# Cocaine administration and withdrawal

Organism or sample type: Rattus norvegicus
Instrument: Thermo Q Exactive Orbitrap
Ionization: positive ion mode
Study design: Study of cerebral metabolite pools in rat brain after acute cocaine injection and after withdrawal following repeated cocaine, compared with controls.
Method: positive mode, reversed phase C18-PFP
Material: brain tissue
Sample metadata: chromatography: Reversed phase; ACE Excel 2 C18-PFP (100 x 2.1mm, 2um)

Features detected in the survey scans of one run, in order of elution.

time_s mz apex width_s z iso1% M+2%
190 520.3 3.2e5 2 1 21 -
191 721.9 4.4e5 2 - - -
191 601.8 1.5e5 3 - - -
191 902.0 3.7e5 2 - - -
193 599.3 1.8e5 3 - - -
193 719.0 5.1e5 2 1 7 12
193 898.6 4.2e5 3 1 10 -
194 994.6 1.4e5 3 1 21 -
196 564.3 2.3e5 2 1 32 9
197 95.4 1.2e5 3 - - -
198 95.8 3.7e5 12 - - -
198 151.2 1.4e6 2 - - -
198 152.2 3.0e5 3 - - -
199 150.2 1.7e5 3 - - -
199 707.5 1.2e5 3 - - -
202 760.1 1.8e5 3 1 35 -
202 608.3 2.0e5 2 1 29 11
202 313.2 1.2e5 2 - - -
202 817.2 1.6e5 3 1 36 -
202 184.2 1.3e5 3 - - -
205 470.0 5.4e5 2 1 20 4
205 96.0 4.4e5 2 - - -
205 453.4 2.9e5 2 1 29 8
205 871.2 1.5e5 3 1 18 -
205 475.4 1.3e5 2 1 36 -
205 130.2 1.2e5 2 - - -
206 166.2 1.2e5 3 - - -
207 737.9 2.3e5 4 - - -
207 652.3 1.5e5 2 1 27 -
207 199.1 2.2e6 3 1 13 -
207 182.2 2.1e6 3 1 15 -
207 197.3 1.3e6 3 - - -
207 360.7 7.4e5 2 - - -
207 203.1 6.6e5 3 - - -
207 377.6 6.4e5 2 1 34 11
207 361.8 3.5e5 2 1 28 -
207 596.9 2.2e5 3 1 52 -
207 767.4 2.0e5 3 - - -
207 204.1 1.9e5 3 - - -
207 766.7 1.6e5 3 - - -
207 657.6 1.4e5 3 1 34 -
208 198.0 7.6e6 3 - - -
208 181.2 7.4e6 3 - - -
208 180.3 1.3e6 3 - - -
208 135.2 3.2e5 4 - - -
208 382.8 3.0e5 2 1 42 14
208 595.0 2.5e5 3 - - -
208 737.6 2.1e5 3 - - -
208 596.0 1.6e5 3 - - -
208 593.9 1.6e5 3 - - -
208 359.9 1.4e5 4 - - -
208 849.8 2.0e5 3 - - -
208 448.8 1.2e5 3 - - -
209 95.5 1.2e5 4 - - -
211 389.3 1.3e5 2 - - -
211 357.3 2.0e5 2 1 32 -
213 186.1 2.5e5 85 - - -
213 764.6 1.6e5 2 - - -
214 828.6 3.3e5 3 - - -
215 829.0 5.6e5 3 - - -
215 853.4 1.2e5 3 1 42 27
215 96.8 2.2e6 186 - - -
215 379.3 2.8e5 2 1 10 -
219 96.0 3.6e5 22 - - -
219 401.3 2.9e5 2 - - -
219 280.3 2.6e5 2 1 17 -
221 168.1 2.2e5 3 - - -
222 150.1 5.7e6 3 - - -
222 151.2 1.3e6 3 1 14 -
222 299.0 6.2e5 2 - - -
222 167.0 5.5e5 3 - - -
222 300.0 3.3e5 2 1 27 -
222 298.2 2.6e5 3 - - -
222 172.1 1.7e5 3 - - -
222 166.3 1.6e5 3 - - -
222 183.0 1.5e5 4 - - -
223 423.4 3.2e5 2 - - -
224 180.1 6.1e5 3 - - -
224 901.3 2.4e5 2 - - -
224 163.2 2.0e5 3 - - -
224 900.9 1.3e5 4 - - -
226 445.4 3.0e5 2 1 9 -
227 243.1 2.9e5 2 1 18 7
227 171.2 2.0e6 3 1 12 -
227 340.9 1.7e5 2 1 23 -
228 930.3 4.4e5 2 1 11 6
228 744.2 1.3e5 2 1 31 -
229 467.4 2.7e5 2 1 10 -
230 321.1 1.8e5 3 1 25 -
231 319.0 6.9e5 3 - - -
231 320.0 3.7e5 3 - - -
231 301.2 4.9e5 3 - - -
231 602.9 4.3e5 2 - - -
231 604.0 3.8e5 2 1 51 24
231 302.2 3.2e5 3 - - -
232 318.2 3.3e5 2 - - -
232 489.4 2.6e5 2 1 30 -
232 300.3 1.4e5 3 - - -
234 511.4 2.4e5 2 1 12 10
235 212.0 1.6e5 3 - - -
